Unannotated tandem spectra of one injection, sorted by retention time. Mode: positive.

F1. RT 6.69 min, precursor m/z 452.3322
155.0754 100
105.0368 52
145.1271 39
163.1344 24
215.0266 23
331.1591 21
295.0822 19
449.3041 18
317.2012 15
163.0777 14
285.0677 14
313.1684 14
111.0466 13
149.0631 12
173.0824 12
267.0613 11

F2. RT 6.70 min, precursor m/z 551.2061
149.0637 100
105.0359 11
193.0919 7
150.0668 7
163.0802 3

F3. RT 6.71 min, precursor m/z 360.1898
163.0800 100
105.0365 90
215.0285 13
164.0839 8
197.0183 7
106.0396 6
179.0067 5

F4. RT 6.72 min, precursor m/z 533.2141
362.1373 100
503.1511 92
163.0801 90
105.0365 82
399.1224 51
521.1617 36
301.1172 32
504.1547 26
381.1113 13
215.0287 13
363.1413 12
400.1249 12
522.1658 12
164.0835 11
197.0181 9
106.0398 7
505.1573 5
359.0892 5
179.0071 5
341.0783 4
240.0978 4
209.0695 4
295.0930 3
249.1028 3
302.1199 3
149.0646 3

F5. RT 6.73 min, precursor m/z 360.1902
163.0801 100
105.0364 88
215.0287 14
197.0177 9
164.0832 8
106.0398 6
179.0071 5

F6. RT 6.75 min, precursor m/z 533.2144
163.0799 100
503.1507 95
105.0365 89
362.1371 87
399.1217 64
301.1176 35
521.1617 35
504.1547 30
215.0290 17
381.1110 16
400.1257 15
164.0833 11
197.0180 11
363.1397 11
522.1650 10
106.0401 8
505.1571 6
179.0065 5
359.0904 5
240.0979 4
209.0713 4
341.0791 4
313.1052 4
382.1147 4
295.0927 4
302.1204 4
319.0577 4
149.0638 3

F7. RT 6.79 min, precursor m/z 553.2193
553.2183 100
149.0642 64
333.1042 25
431.1793 16
105.0367 10
150.0662 9
163.0793 7
106.0527 7
193.0897 5
334.1073 4
362.1371 3
432.1769 3

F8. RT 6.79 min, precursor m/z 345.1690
163.0799 100
105.0365 99
164.0835 12
106.0401 8

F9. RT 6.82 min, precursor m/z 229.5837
215.0286 100
197.0180 57
105.0369 57
179.0070 29
160.9952 10
95.0519 7
216.0308 6
198.0157 3

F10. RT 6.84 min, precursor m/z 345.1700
105.0365 100
163.0799 98
164.0832 12
106.0400 8

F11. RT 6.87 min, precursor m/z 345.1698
105.0365 100
163.0798 98
164.0834 12
106.0399 8

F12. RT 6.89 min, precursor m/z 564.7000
561.5011 100
562.5063 86
133.0890 56
561.4081 54
121.0687 32
562.4139 32
89.0623 32
247.2144 30
177.1176 30
407.2150 27
451.2433 26
307.2710 20
124.0852 19
291.2417 18
543.4855 14
147.0822 14
495.2674 14
166.0952 13
539.2953 13
433.4127 13
95.0876 12
144.0802 11
363.1914 10
419.4020 10
73.0313 10
102.0704 10
165.0935 9
544.4966 9
195.1432 9
119.0898 9

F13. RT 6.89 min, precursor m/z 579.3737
133.0895 100
121.0690 56
177.1180 53
247.2121 49
407.2159 45
89.0625 42
144.0809 39
495.2677 38
451.2422 36
291.2387 34
166.0963 28
242.2916 26
366.1512 24
363.1898 18
147.0844 17
102.0704 16
210.1218 16
577.3464 15
408.2127 14
365.1481 13
221.1455 13
149.0986 13

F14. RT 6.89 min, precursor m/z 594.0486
133.0891 100
247.2106 76
451.2443 61
177.1161 60
89.0622 52
144.0806 50
124.0848 32
121.0694 32
495.2676 32
407.2144 31
166.0952 29
291.2384 29
592.3589 24
188.1055 22
147.0854 22
591.4186 21
102.0708 19
363.1856 18
221.1440 18
146.1019 17
496.2739 15

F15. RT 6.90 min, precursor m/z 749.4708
749.4658 100
133.0900 9
746.9611 7
247.2127 7
746.4565 7
177.1167 6
291.2401 5
747.4618 4
89.0622 4
166.0943 3
144.0807 3
124.0841 3
121.0680 2
407.2160 2
451.2404 2
188.1091 2
102.0700 2
147.0830 2
221.1445 2
155.1030 1
292.2401 1
495.2734 1
165.0966 1
87.0472 1
210.1232 1
146.0980 1
131.0747 1
707.3131 1
273.2299 1
496.2756 1
248.2141 1
365.1409 1
452.2461 1
149.0994 1
199.1317 1
363.1860 1

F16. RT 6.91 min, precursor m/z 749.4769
749.4689 100
133.0905 12
746.4601 7
247.2139 6
177.1179 6
291.2405 5
746.9644 5
89.0629 4
747.4686 3
144.0826 3
166.0960 3
121.0683 3
451.2437 3
221.1465 2
165.0956 2
407.2177 2
147.0863 2
155.1057 2
747.9702 2
495.2704 2
124.0845 2
188.1098 2
102.0693 1
292.2432 1
248.2173 1
210.1237 1
131.0747 1
707.3141 1
87.0480 1
146.0986 1
199.1347 1
175.1035 1
232.1371 1
117.0960 1
452.2475 1
85.1033 1

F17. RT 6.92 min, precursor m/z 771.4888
771.4830 100
133.0901 9
768.9806 8
768.4728 6
247.2127 6
291.2408 5
177.1178 5
769.4863 4
166.0953 3
144.0817 3
89.0627 3
427.1199 3
451.2441 2
407.2153 2
495.2711 2
188.1112 2
221.1456 2
445.1305 2
165.0961 2
121.0684 2
102.0705 1
124.0839 1
146.0974 1
155.1042 1
292.2435 1
147.0855 1
210.1262 1
365.1473 1
248.2165 1
254.1521 1
131.0750 1
175.1066 1
408.2198 1
149.0982 1
496.2729 1
452.2458 1

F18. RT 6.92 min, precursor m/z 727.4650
727.4551 100
133.0901 9
724.4478 8
724.9511 6
247.2131 6
291.2417 5
177.1186 4
725.4552 4
89.0620 3
144.0811 3
166.0961 3
451.2434 2
121.0682 2
165.0956 2
407.2166 2
124.0848 2
221.1453 2
155.1048 1
102.0708 1
188.1098 1
495.2724 1
363.1930 1
147.0853 1
292.2455 1
248.2166 1
175.1036 1
146.0964 1
366.1495 1
725.9598 1
365.1476 1
87.0480 1
131.0746 1
149.1005 1
210.1246 1
168.1086 1
539.2992 1

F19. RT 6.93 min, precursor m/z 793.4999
793.4962 100
133.0904 8
791.0003 8
790.4880 6
291.2407 6
247.2130 5
177.1174 5
791.5015 4
144.0810 4
166.0955 3
89.0627 3
451.2418 3
407.2182 2
121.0687 2
188.1095 2
495.2696 2
221.1455 1
147.0849 1
165.0970 1
124.0855 1
210.1237 1
292.2440 1
363.1892 1
248.2182 1
265.1748 1
232.1391 1
102.0709 1
365.1475 1
87.0467 1
155.1056 1
273.2317 1
199.1299 1
496.2730 1
117.0937 1
163.1169 1
408.2194 1

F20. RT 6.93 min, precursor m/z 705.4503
365.1472 100
705.4417 28
366.1507 19

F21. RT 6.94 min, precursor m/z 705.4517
365.1491 100
705.4453 77
366.1522 20
133.0910 5
702.4355 5
247.2147 4
702.9384 4

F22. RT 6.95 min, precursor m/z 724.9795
133.0909 100
247.2149 66
291.2417 51
177.1181 46
89.0627 45
365.1504 39
144.0826 33
451.2457 29
166.0968 26
121.0689 22
495.2737 20
407.2179 16
188.1109 16
165.0969 15
423.2144 14
221.1463 14
124.0857 12
248.2169 12
155.1042 11
147.0855 11
149.1019 11
102.0717 10
292.2435 10
210.1244 10
87.0467 9
311.2121 9
363.1896 9
539.2987 8
175.1020 8
146.1001 7
209.1239 7
366.1536 7
134.0954 7
117.0955 7

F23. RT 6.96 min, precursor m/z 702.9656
365.1492 100
133.0910 46
247.2150 33
291.2416 25
89.0629 20
177.1193 19
166.0975 16
144.0824 14
121.0700 13
407.2190 13
451.2448 11
366.1514 9
147.0862 9
102.0717 8
221.1467 8
495.2756 8
165.0979 8
124.0852 7
188.1093 7
248.2195 6
149.1016 6
292.2460 6
155.1046 6
210.1255 5
363.1895 5
163.1171 5
175.1032 4
146.0994 4
209.1264 4
131.0762 4
163.0804 4
539.3000 3
701.4162 3
134.0938 3
254.1529 3

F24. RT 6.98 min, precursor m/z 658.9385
133.0907 100
247.2150 76
291.2423 57
177.1190 56
89.0628 46
166.0958 36
144.0826 35
451.2463 32
121.0689 32
407.2182 31
165.0967 28
365.1501 25
147.0870 24
495.2750 23
188.1091 19
102.0720 18
221.1476 17
248.2182 17
124.0865 15
85.1045 13
155.1064 12
539.3028 11
292.2464 11
363.1898 11
210.1250 11
146.1002 10
149.1000 10
175.1051 10
163.1177 9
232.1414 9

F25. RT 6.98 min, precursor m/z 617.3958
617.3906 100
614.3814 9
614.8823 7
133.0904 6
540.0247 5
247.2150 4
615.3857 3
177.1193 3
121.0697 2
478.0059 2
291.2429 2
144.0832 2
89.0634 2
558.0365 2
407.2199 2
451.2451 2
124.0855 2
456.0046 1
165.0974 1
476.0115 1
102.0718 1
393.9832 1
495.2743 1
147.0844 1
166.0978 1
413.9915 1
248.2189 1
415.9895 1
221.1469 1
615.8844 1
188.1126 1
80.0574 1
155.1055 1
363.1927 1
149.1001 1

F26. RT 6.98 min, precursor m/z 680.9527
365.1500 100
337.1167 46
133.0906 28
247.2157 25
366.1529 20
177.1191 19
291.2430 19
89.0631 16
121.0694 12
166.0977 11
144.0830 11
451.2464 11
338.1217 10
407.2198 8
102.0717 7
495.2742 7
147.0860 6
165.0973 6
155.1046 6
188.1116 5
248.2172 5
149.1033 5
292.2456 5
124.0847 5
363.1897 5
87.0483 5
85.1045 4
209.1269 4
221.1446 4
677.4636 3
539.3047 3

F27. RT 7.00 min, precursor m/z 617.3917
617.3891 100
614.3805 9
540.0236 8
614.8806 6
133.0910 4
247.2142 4
177.1188 3
558.0353 3
615.3847 3
478.0053 3
89.0633 2
121.0683 2
319.2350 2
291.2433 2
144.0831 2
451.2487 1
166.0964 1
476.0106 1
124.0854 1
407.2177 1
393.9829 1
495.2733 1
413.9900 1
102.0708 1
165.0959 1
615.8827 1
147.0846 1
155.1046 1
455.9996 1
415.9866 1
188.1108 1
351.9683 1
331.9660 1
248.2176 1
149.1014 1
146.0995 1

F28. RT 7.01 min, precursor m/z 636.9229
337.1161 100
133.0905 89
247.2150 69
291.2407 49
144.0821 45
89.0632 44
121.0691 42
177.1190 41
407.2196 39
338.1212 37
166.0958 36
451.2463 34
165.0959 29
353.2108 25
149.1007 24
147.0855 21
495.2731 20
188.1111 20
221.1455 18
633.4387 17
124.0856 16
175.1028 16
337.2176 16
371.2225 14
155.1056 11
292.2436 10
210.1258 10

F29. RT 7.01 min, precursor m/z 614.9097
319.2356 100
133.0904 55
247.2149 40
121.0692 31
144.0823 25
291.2417 24
177.1173 20
451.2459 18
89.0628 17
320.2370 15
407.2222 15
495.2722 14
147.0854 13
102.0711 13
166.0953 11
188.1108 10
165.0981 10
149.1009 9
87.0479 8
124.0850 8
363.1910 8
221.1446 7
292.2460 6
146.0983 6
273.2303 6
613.3561 6
248.2175 6
452.2488 6

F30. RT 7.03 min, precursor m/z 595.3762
595.3745 100
592.3664 9
592.8690 6
133.0902 6
593.3678 4
121.0677 3
177.1193 3
247.2150 2
89.0640 2
291.2405 2
451.2440 2
144.0822 2
166.0974 1
407.2167 1
147.0853 1
165.0955 1
495.2701 1
85.1048 1
87.0465 1
146.0993 1
248.2179 1
593.8679 1
188.1063 1
124.0839 1
155.1058 1
102.0701 1
552.3210 1
297.2543 1
135.0851 1

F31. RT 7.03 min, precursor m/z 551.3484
551.3465 100
548.3377 10
549.3382 8
548.8422 8
133.0907 6
247.2139 3
121.0687 3
451.2440 3
549.6685 2
407.2160 2
177.1206 2
147.0856 2
89.0632 2
291.2426 2
165.0982 1
102.0713 1
144.0809 1
495.2722 1
124.0845 1
419.2391 1
193.1296 1
363.1926 1
135.0850 1
166.0934 1
248.2186 1

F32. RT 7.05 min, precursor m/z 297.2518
183.1435 100
169.1643 35
169.1272 33
95.0885 30
109.1043 20
251.2463 18
81.0723 14
121.1064 12
184.1483 9
135.1215 8
93.0727 7
79.0575 6
113.0645 5
107.0884 5
279.2403 5
141.1297 5
155.1466 5
67.0563 4
127.0787 4
147.1221 4
151.1541 4
96.0937 3
179.0077 3

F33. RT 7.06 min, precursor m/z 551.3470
551.3460 100
548.3389 10
548.8400 6
549.3365 6
133.0909 4
247.2138 4
89.0633 4
121.0681 4
451.2444 3
549.6653 2
407.2171 2
177.1178 2
147.0832 2
124.0857 2
291.2408 1
165.0972 1
149.1004 1
144.0812 1
508.7933 1
495.2769 1
526.3210 1
102.0709 1
155.1054 1
409.2311 1

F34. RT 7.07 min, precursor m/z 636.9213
337.1152 100
338.1184 41
133.0901 33
247.2129 22
89.0628 17
177.1194 17
291.2386 15
121.0680 14
633.4350 12
144.0811 11
407.2174 11
353.2108 8
147.0862 8
371.2232 8
451.2437 8
166.0955 8
495.2716 7
165.0969 7
319.2346 7
634.4363 7
124.0845 6
292.2463 6
339.1270 6
341.2176 6
184.0771 6
149.1020 6
188.1065 5
221.1399 5
232.1407 4
135.0867 4
85.1048 4
102.0723 4
163.1148 4
452.2453 4

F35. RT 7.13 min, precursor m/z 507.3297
504.8105 100
505.3248 89
504.3150 59
133.0900 53
121.0678 46
421.2234 35
407.2094 30
89.0634 30
144.0802 29
371.2202 24
87.0470 22
381.1950 21
177.1147 21
142.0634 20
251.0837 19
291.2401 18
483.3003 17
419.2377 17
155.0695 17
166.0906 16
218.1055 16
331.1906 16
375.2170 15
437.1669 15
173.1402 15
147.0868 15
247.2067 14

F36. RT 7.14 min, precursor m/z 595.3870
595.3911 100
592.3583 4
133.0899 3
593.3725 3
592.8575 3
89.0611 2
121.0692 2
407.2167 1
166.0960 1
177.1185 1
592.4339 1
163.0775 1
149.0629 1
279.2370 1
297.2418 1
451.2410 1
261.2271 1
102.0696 1
363.1898 1
131.0707 1
134.0776 1
144.0842 1
319.2323 1
146.0954 1
247.2093 1
251.0880 1
298.2505 1
509.2866 1

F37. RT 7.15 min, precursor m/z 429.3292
429.3292 100
324.3340 28
325.3412 6
369.1812 4
371.1981 2
368.1747 2
427.2655 2
133.0909 1
149.0658 1

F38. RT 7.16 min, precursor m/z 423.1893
423.1891 100
301.1506 28
420.2913 25
371.2188 11
353.2119 8
421.2973 7
302.1504 4
324.3331 4
354.2124 4
180.9944 2
335.2006 2
301.1040 2
215.0246 2
135.1230 2
152.9974 1
107.0874 1
373.2277 1
372.2226 1
163.0659 1
162.9819 1
233.0786 1
357.2421 1

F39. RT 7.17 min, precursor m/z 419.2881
419.2878 100
163.0805 6
371.2171 6
301.1501 5
353.2083 5
105.0340 4
293.1475 2
417.2737 2
142.0646 2
294.1522 1
416.7615 1
199.0953 1

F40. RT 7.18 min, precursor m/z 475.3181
473.3571 100
475.3195 88
472.3073 17
472.8087 7
89.0614 5
133.0923 4
371.2185 4

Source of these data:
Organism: Homo sapiens
Instrument: maXis
Preparation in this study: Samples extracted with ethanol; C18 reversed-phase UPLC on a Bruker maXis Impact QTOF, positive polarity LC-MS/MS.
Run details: method: C18 RP-UPLC maXis Impact positive mode; clinical group: healthy late preterm infant; material: skin swab
Accession: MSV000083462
